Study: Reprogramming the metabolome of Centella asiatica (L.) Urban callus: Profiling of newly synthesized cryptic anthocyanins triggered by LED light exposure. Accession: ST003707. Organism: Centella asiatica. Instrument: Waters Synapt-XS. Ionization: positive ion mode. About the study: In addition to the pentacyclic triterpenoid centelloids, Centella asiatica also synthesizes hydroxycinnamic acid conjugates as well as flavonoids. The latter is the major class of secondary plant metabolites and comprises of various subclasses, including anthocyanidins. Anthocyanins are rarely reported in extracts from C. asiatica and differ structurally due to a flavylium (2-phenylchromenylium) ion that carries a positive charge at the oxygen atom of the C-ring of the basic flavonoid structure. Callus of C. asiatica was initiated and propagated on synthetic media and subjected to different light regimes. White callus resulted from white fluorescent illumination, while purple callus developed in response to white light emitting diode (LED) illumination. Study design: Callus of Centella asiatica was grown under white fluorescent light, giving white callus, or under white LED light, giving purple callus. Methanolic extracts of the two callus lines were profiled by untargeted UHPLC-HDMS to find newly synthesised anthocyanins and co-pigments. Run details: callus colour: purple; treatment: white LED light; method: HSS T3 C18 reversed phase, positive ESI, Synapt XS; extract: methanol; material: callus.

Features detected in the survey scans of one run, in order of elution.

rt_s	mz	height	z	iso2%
1097	224.011	2.3e2	-	-
1098	354.322	2.7e2	-	-
1098	199.050	2.3e2	-	-
1099	158.017	3.0e2	-	-
1100	224.010	1.8e2	-	-
1100	199.043	1.9e2	-	-
1101	171.166	3.7e2	-	-
1101	264.982	2.0e2	-	-
1102	354.316	2.5e2	-	-
1102	223.953	1.8e2	-	-
1103	280.120	2.5e2	-	-
1103	174.144	1.9e2	-	-
1103	171.163	3.0e2	-	-
1103	224.006	2.2e2	-	-
1103	183.002	2.2e2	-	-
1103	223.949	2.2e2	-	-
1104	158.017	3.3e2	-	-
1104	224.010	1.9e2	-	-
1104	185.003	1.8e2	-	-
1105	280.122	2.7e2	-	-
1105	163.014	2.2e2	-	-
1106	279.182	2.9e2	-	-
1106	199.045	2.1e2	-	-
1106	191.010	5.5e2	-	-
1107	280.117	2.2e2	-	-
1109	183.003	2.0e2	-	-
1109	185.001	1.9e2	-	-
1110	158.016	3.2e2	-	-
1111	171.165	2.6e2	-	-
1111	163.012	2.2e2	-	-
1111	280.120	3.2e2	-	-
1112	354.316	1.8e2	-	-
1112	174.142	2.0e2	-	-
1113	354.310	2.0e2	-	-
1114	280.125	2.4e2	-	-
1115	280.120	2.7e2	-	-
1115	224.147	1.8e2	-	-
1116	280.123	2.4e2	-	-
1122	280.120	3.4e2	-	-
1125	158.018	2.6e2	-	-
1125	224.147	2.0e2	-	-
1127	191.007	2.2e2	-	-
1129	187.144	1.9e2	-	-
1129	185.002	2.0e2	-	-
1130	171.164	2.9e2	-	-
1130	158.016	2.5e2	-	-
1133	187.141	2.4e2	-	-
1135	280.120	3.3e2	-	-
1137	224.146	2.1e2	-	-
1138	224.149	2.5e2	-	-
1138	158.016	2.0e2	-	-
1139	158.978	3.8e2	-	-
1140	174.144	2.4e2	-	-
1141	280.124	2.9e2	-	-
1141	187.143	2.3e2	-	-
1141	186.973	2.3e2	-	-
1143	224.151	2.5e2	-	-
1144	224.145	2.2e2	-	-
1144	279.181	2.0e2	-	-
1145	171.165	2.8e2	-	-
1145	185.001	1.8e2	-	-
1145	280.124	2.2e2	-	-
1146	191.009	1.8e2	-	-
1146	279.185	2.1e2	-	-
1148	224.149	2.4e2	-	-
1149	280.120	3.0e2	-	-
1150	279.181	2.2e2	-	-
1150	191.010	2.2e2	-	-
1150	171.163	2.9e2	-	-
1152	279.186	2.0e2	-	-
1154	187.143	2.0e2	-	-
1154	354.315	1.8e2	-	-
1154	224.147	3.0e2	-	-
1154	158.015	2.0e2	-	-
1154	191.007	1.8e2	-	-
1155	200.006	3.0e2	-	-
1158	280.122	2.7e2	-	-
1158	280.118	2.7e2	-	-
1160	224.150	2.2e2	-	-
1162	185.004	1.8e2	-	-
1162	279.181	3.0e2	-	-
1165	280.122	3.1e2	-	-
1167	224.145	2.6e2	-	-
1172	224.148	4.8e2	-	-
1172	183.002	2.2e2	-	-
1174	185.002	2.0e2	-	-
1176	186.974	1.8e2	-	-
1176	280.121	2.9e2	-	-
1178	194.134	1.9e2	-	-
1181	171.165	3.0e2	-	-
1184	171.161	2.0e2	-	-
1184	200.007	3.0e2	-	-
1184	194.135	2.1e2	-	-
1184	279.182	2.2e2	-	-
1184	185.002	1.8e2	-	-
1188	280.121	4.7e2	-	-
1192	187.143	2.6e2	-	-
1194	224.150	3.2e2	-	-
1196	194.134	2.9e2	-	-
1196	224.146	2.4e2	-	-
1196	187.143	2.8e2	-	-
1197	280.121	2.7e2	-	-
1198	224.151	2.5e2	-	-
